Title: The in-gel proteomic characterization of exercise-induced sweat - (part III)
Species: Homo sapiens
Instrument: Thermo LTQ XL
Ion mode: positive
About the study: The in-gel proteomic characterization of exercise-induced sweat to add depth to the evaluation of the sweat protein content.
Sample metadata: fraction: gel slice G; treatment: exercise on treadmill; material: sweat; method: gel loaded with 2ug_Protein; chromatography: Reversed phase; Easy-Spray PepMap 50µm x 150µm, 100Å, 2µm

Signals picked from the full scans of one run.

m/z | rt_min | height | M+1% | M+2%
649.680 | 39.14 | 2.0e4 | 77 | -
992.257 | 39.14 | 1.9e4 | - | -
956.053 | 39.14 | 1.6e4 | - | -
360.027 | 39.14 | 1.2e4 | - | -
417.032 | 39.14 | 7.6e3 | - | -
1018.070 | 39.28 | 3.8e4 | - | -
963.770 | 39.28 | 3.2e4 | - | -
1017.871 | 39.28 | 2.4e4 | - | -
1018.673 | 39.28 | 1.6e4 | - | -
959.055 | 39.28 | 1.5e4 | - | -
1015.928 | 39.42 | 2.9e4 | - | -
802.923 | 39.42 | 1.9e4 | - | -
899.969 | 39.56 | 4.2e4 | 124 | -
836.493 | 39.56 | 3.4e4 | - | -
659.348 | 39.56 | 3.3e4 | - | -
1045.563 | 39.56 | 3.2e4 | - | -
914.463 | 39.56 | 2.7e4 | - | -
937.488 | 39.56 | 2.6e4 | - | -
465.281 | 39.56 | 2.6e4 | - | -
758.414 | 39.56 | 2.5e4 | - | -
744.072 | 39.56 | 2.3e4 | - | -
834.393 | 39.56 | 1.9e4 | - | -
458.187 | 39.56 | 1.7e4 | - | -
1140.787 | 39.69 | 4.2e4 | 91 | -
1141.036 | 39.69 | 2.5e4 | 106 | -
958.257 | 39.69 | 9.2e3 | - | -
1016.536 | 39.83 | 8.4e3 | - | -
836.940 | 39.97 | 3.5e4 | - | -
1178.215 | 39.97 | 3.4e4 | 142 | -
1017.039 | 39.97 | 2.5e4 | - | -
994.863 | 39.97 | 2.2e4 | - | -
972.462 | 39.97 | 1.8e4 | - | -
840.692 | 39.97 | 1.3e4 | - | -
1107.535 | 39.97 | 1.3e4 | - | -
838.938 | 39.97 | 1.1e4 | - | -
1016.427 | 39.97 | 1.1e4 | - | -
993.870 | 40.10 | 1.2e4 | - | -
1183.843 | 40.37 | 2.8e4 | - | -
489.054 | 40.37 | 9.1e3 | - | -
875.427 | 40.51 | 1.5e4 | 66 | -
966.860 | 40.51 | 1.1e4 | - | -
958.105 | 40.66 | 3.9e4 | 132 | -
844.457 | 40.66 | 2.7e4 | - | -
931.947 | 40.66 | 1.7e4 | - | -
1043.970 | 40.66 | 1.4e4 | - | -
1015.268 | 40.66 | 1.1e4 | - | -
357.146 | 40.66 | 1.1e4 | - | -
823.562 | 40.66 | 8.8e3 | - | -
828.183 | 40.79 | 4.3e4 | - | -
828.434 | 40.79 | 3.7e4 | - | -
817.415 | 40.79 | 3.2e4 | - | -
1210.582 | 40.79 | 3.2e4 | 50 | -
772.944 | 40.79 | 3.2e4 | - | -
1049.744 | 40.79 | 2.3e4 | - | -
944.521 | 40.79 | 2.1e4 | - | -
1243.593 | 40.79 | 1.7e4 | - | -
837.189 | 40.79 | 1.6e4 | - | -
820.893 | 40.79 | 9.5e3 | - | -
836.994 | 40.93 | 7.7e3 | - | -
876.907 | 41.07 | 4.0e4 | 33 | -
827.024 | 41.07 | 2.8e4 | - | -
895.457 | 41.07 | 1.7e4 | - | -
725.988 | 41.20 | 3.4e4 | - | -
1098.966 | 41.20 | 1.5e4 | - | -
683.360 | 41.20 | 1.4e4 | - | -
1017.870 | 41.20 | 1.4e4 | - | -
408.003 | 41.33 | 1.1e4 | - | -
604.293 | 41.33 | 7.7e3 | - | -
1102.519 | 41.47 | 1.5e4 | - | -
967.061 | 41.47 | 1.4e4 | - | -
418.994 | 41.47 | 8.0e3 | - | -
1167.053 | 41.47 | 7.9e3 | - | -
446.119 | 41.47 | 7.4e3 | - | -
1196.587 | 41.75 | 4.0e4 | - | -
1295.655 | 41.75 | 3.8e4 | 107 | -
810.387 | 41.75 | 3.3e4 | - | -
923.471 | 41.75 | 3.0e4 | - | -
920.466 | 41.75 | 2.7e4 | - | -
485.234 | 41.75 | 1.9e4 | - | -
1138.533 | 41.75 | 1.8e4 | - | -
1113.255 | 41.75 | 1.3e4 | - | -
657.233 | 41.89 | 3.3e4 | 22 | -
888.797 | 41.89 | 1.9e4 | - | -
1178.888 | 41.89 | 7.2e3 | - | -
799.046 | 42.03 | 4.0e4 | 153 | -
1148.527 | 42.03 | 2.8e4 | 157 | -
990.526 | 42.03 | 1.9e4 | - | -
369.121 | 42.17 | 5.4e3 | - | -
952.773 | 42.31 | 2.0e4 | 117 | -
1206.872 | 42.31 | 1.7e4 | - | -
1029.480 | 42.44 | 3.6e4 | - | -
913.140 | 42.44 | 2.6e4 | 125 | -
646.857 | 42.44 | 9.5e3 | - | -
956.445 | 42.44 | 9.1e3 | - | -
417.032 | 42.44 | 5.7e3 | - | -
562.014 | 42.58 | 3.4e4 | - | -
1007.876 | 42.58 | 1.5e4 | - | -
1075.037 | 42.72 | 1.5e4 | - | -
1205.824 | 42.72 | 1.5e4 | - | -
540.032 | 42.72 | 1.1e4 | - | -
1546.326 | 42.72 | 1.1e4 | - | -
505.103 | 42.72 | 7.7e3 | - | -
994.864 | 42.86 | 3.1e4 | - | -
1082.536 | 42.86 | 2.6e4 | - | -
1105.509 | 42.86 | 1.8e4 | - | -
962.462 | 42.86 | 1.6e4 | - | -
905.063 | 43.01 | 4.2e4 | - | -
905.262 | 43.01 | 3.4e4 | - | -
904.864 | 43.01 | 3.0e4 | - | -
905.464 | 43.01 | 2.7e4 | - | -
963.467 | 43.01 | 2.5e4 | - | -
904.665 | 43.01 | 1.9e4 | - | -
812.394 | 43.01 | 6.1e3 | - | -
988.525 | 43.15 | 2.5e4 | 86 | -
988.775 | 43.15 | 2.4e4 | - | -
877.420 | 43.15 | 2.0e4 | - | -
898.412 | 43.15 | 6.9e3 | - | -
1013.523 | 43.43 | 9.1e3 | - | -
1020.474 | 43.56 | 1.4e4 | - | -
899.061 | 43.70 | 4.0e4 | - | -
1127.079 | 43.70 | 3.7e4 | - | -
899.261 | 43.70 | 3.6e4 | - | -
441.990 | 43.70 | 2.6e4 | - | -
1127.327 | 43.70 | 2.5e4 | - | -
898.661 | 43.70 | 2.2e4 | - | -
901.464 | 43.83 | 3.7e4 | - | -
905.659 | 43.83 | 1.1e4 | - | -
898.128 | 43.83 | 1.1e4 | - | -
853.091 | 43.97 | 2.5e4 | - | -
1009.541 | 43.97 | 6.3e3 | - | -
369.121 | 43.97 | 5.6e3 | - | -
740.922 | 44.11 | 4.3e3 | - | -
895.431 | 44.26 | 4.2e4 | 47 | -
1139.582 | 44.26 | 4.1e4 | - | -
1380.726 | 44.26 | 3.7e4 | - | -
512.247 | 44.26 | 2.8e4 | - | -
796.067 | 44.26 | 2.6e4 | - | -
1052.551 | 44.26 | 2.6e4 | 48 | -
632.819 | 44.26 | 1.8e4 | - | -
1095.528 | 44.26 | 1.7e4 | - | -
1147.348 | 44.26 | 7.6e3 | - | -
852.950 | 44.26 | 4.8e3 | - | -
1202.107 | 44.39 | 4.3e4 | 123 | -
604.307 | 44.39 | 3.7e4 | - | -
1426.324 | 44.39 | 3.3e4 | - | -
1023.489 | 44.39 | 1.8e4 | 48 | -
796.402 | 44.39 | 1.7e4 | 113 | -
902.863 | 44.39 | 1.2e4 | - | -
1082.526 | 44.39 | 7.3e3 | - | -
820.936 | 44.67 | 1.6e4 | - | -
988.274 | 44.67 | 7.2e3 | - | -
1109.374 | 44.81 | 3.5e4 | - | -
795.272 | 44.81 | 3.2e4 | - | -
922.478 | 44.81 | 2.9e4 | 211 | -
923.314 | 44.81 | 2.6e4 | - | -
931.314 | 44.81 | 2.5e4 | - | -
1120.769 | 44.81 | 2.5e4 | - | -
1117.379 | 44.81 | 2.1e4 | - | -
932.651 | 44.81 | 2.0e4 | - | -
1107.081 | 44.81 | 1.8e4 | 121 | -
920.308 | 44.81 | 1.8e4 | 115 | -
1394.967 | 44.81 | 1.8e4 | - | -
924.149 | 44.81 | 1.7e4 | - | -
560.783 | 44.81 | 1.6e4 | - | -
882.452 | 44.81 | 1.6e4 | - | -
918.474 | 44.81 | 1.5e4 | - | -
1118.977 | 44.81 | 1.1e4 | - | -
935.145 | 44.81 | 1.1e4 | 128 | -
919.812 | 44.81 | 8.8e3 | - | -
1000.998 | 44.81 | 8.7e3 | - | -
1118.779 | 44.81 | 7.4e3 | - | -
931.148 | 44.94 | 3.6e4 | - | -
1036.056 | 44.94 | 2.3e4 | - | -
921.979 | 44.94 | 2.3e4 | 134 | -
795.702 | 44.94 | 1.1e4 | - | -
1066.495 | 45.07 | 2.8e4 | - | -
1044.566 | 45.07 | 1.9e4 | - | -
1387.633 | 45.07 | 1.7e4 | - | -
932.816 | 45.07 | 1.0e4 | - | -
932.481 | 45.20 | 1.7e4 | 59 | -
1074.036 | 45.34 | 4.2e4 | - | -
932.318 | 45.34 | 2.0e4 | - | -
452.028 | 45.34 | 7.3e3 | - | -
447.115 | 45.34 | 5.7e3 | - | -
901.464 | 45.34 | 4.1e3 | - | -
976.460 | 45.47 | 3.6e4 | - | -
1100.559 | 45.47 | 8.4e3 | - | -
926.312 | 45.47 | 7.5e3 | - | -
949.655 | 45.47 | 6.2e3 | - | -
372.099 | 45.47 | 5.4e3 | - | -
1143.591 | 45.61 | 2.7e4 | - | -
1036.980 | 45.61 | 2.5e4 | - | -
935.452 | 45.61 | 2.1e4 | - | -
1100.314 | 45.61 | 1.1e4 | - | -
928.987 | 45.61 | 1.1e4 | - | -
1067.754 | 45.61 | 5.0e3 | - | -
1015.525 | 45.75 | 1.4e4 | - | -
1154.897 | 45.75 | 1.3e4 | - | -
951.523 | 45.75 | 9.6e3 | - | -
885.508 | 45.75 | 5.8e3 | - | -
